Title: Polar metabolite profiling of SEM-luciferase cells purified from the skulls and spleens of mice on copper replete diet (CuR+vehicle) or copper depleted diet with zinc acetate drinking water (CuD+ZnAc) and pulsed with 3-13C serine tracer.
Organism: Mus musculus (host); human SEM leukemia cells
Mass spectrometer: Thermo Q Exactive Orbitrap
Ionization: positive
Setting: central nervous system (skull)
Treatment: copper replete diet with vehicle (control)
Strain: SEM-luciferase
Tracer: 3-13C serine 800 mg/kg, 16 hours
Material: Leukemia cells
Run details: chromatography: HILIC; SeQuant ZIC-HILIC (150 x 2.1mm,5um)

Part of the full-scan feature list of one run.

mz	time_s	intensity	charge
505.948	171	2.5e5	-
243.093	171	2.4e5	-
242.206	171	2.0e5	-
371.173	171	2.0e5	-
209.100	172	7.0e5	-
102.054	172	6.3e5	-
254.153	172	3.9e5	-
136.039	172	3.1e5	-
103.086	172	2.9e5	-
74.060	172	2.7e5	-
135.101	172	2.5e5	-
533.353	172	2.4e5	-
498.849	172	2.3e5	-
85.076	173	1.2e6	-
482.875	173	1.1e6	1
905.865	173	8.5e5	1
250.087	173	7.0e5	-
486.975	173	5.7e5	-
910.821	173	3.1e5	-
868.858	173	2.8e5	-
237.191	173	2.4e5	-
138.066	173	2.4e5	-
159.156	173	2.3e5	-
231.079	173	2.2e5	-
719.507	173	1.9e5	-
381.001	173	1.8e5	-
846.875	174	1.4e6	1
114.127	174	7.8e5	-
523.921	174	5.7e5	-
192.086	174	4.0e5	-
268.110	174	3.0e5	-
840.613	174	2.8e5	-
136.075	174	2.8e5	-
422.954	174	2.3e5	-
816.609	174	2.1e5	-
232.140	175	1.1e6	-
126.102	175	4.2e5	-
227.099	175	4.0e5	-
144.101	175	3.6e5	-
232.056	175	3.2e5	-
708.509	175	2.2e5	-
202.179	176	1.3e6	-
232.162	176	1.3e6	-
73.076	176	1.1e6	-
232.159	177	7.2e5	-
85.028	177	6.4e5	-
71.049	177	2.8e5	-
780.557	177	2.1e5	-
420.296	177	1.7e5	-
709.483	177	1.6e5	-
233.147	179	7.7e5	-
136.021	179	2.8e5	-
449.955	179	2.6e5	-
396.177	179	2.4e5	-
139.987	179	1.7e5	-
314.168	179	1.5e5	-
147.076	180	9.7e5	-
121.039	180	4.1e5	-
570.423	180	3.3e5	-
111.493	180	2.6e5	-
445.901	180	2.1e5	-
905.565	180	2.1e5	-
203.181	180	1.9e5	-
336.296	180	1.8e5	-
377.126	180	1.7e5	-
445.919	181	1.2e6	-
98.071	181	1.0e6	-
842.923	181	7.6e5	-
173.080	181	5.2e5	-
139.050	181	4.2e5	-
446.203	181	2.6e5	-
614.449	181	2.6e5	-
252.072	181	2.3e5	-
117.102	181	2.1e5	-
155.106	181	2.1e5	-
188.127	181	2.0e5	-
484.355	181	1.9e5	-
90.546	181	1.5e5	-
84.395	181	1.5e5	-
844.919	182	2.5e5	-
121.075	182	2.2e5	-
506.223	182	2.1e5	-
240.097	183	1.2e6	-
142.085	183	3.3e5	-
347.085	183	2.9e5	-
299.150	183	2.2e5	-
422.297	183	2.1e5	-
294.106	183	2.1e5	-
512.382	183	1.9e5	-
267.076	183	1.9e5	-
752.374	183	1.8e5	-
186.148	183	1.8e5	-
442.011	184	1.0e6	1
650.434	184	3.9e5	-
420.933	184	3.7e5	-
428.926	184	2.9e5	-
308.267	184	2.3e5	-
291.243	184	1.8e5	-
258.072	185	3.0e5	-
75.099	185	2.7e5	-
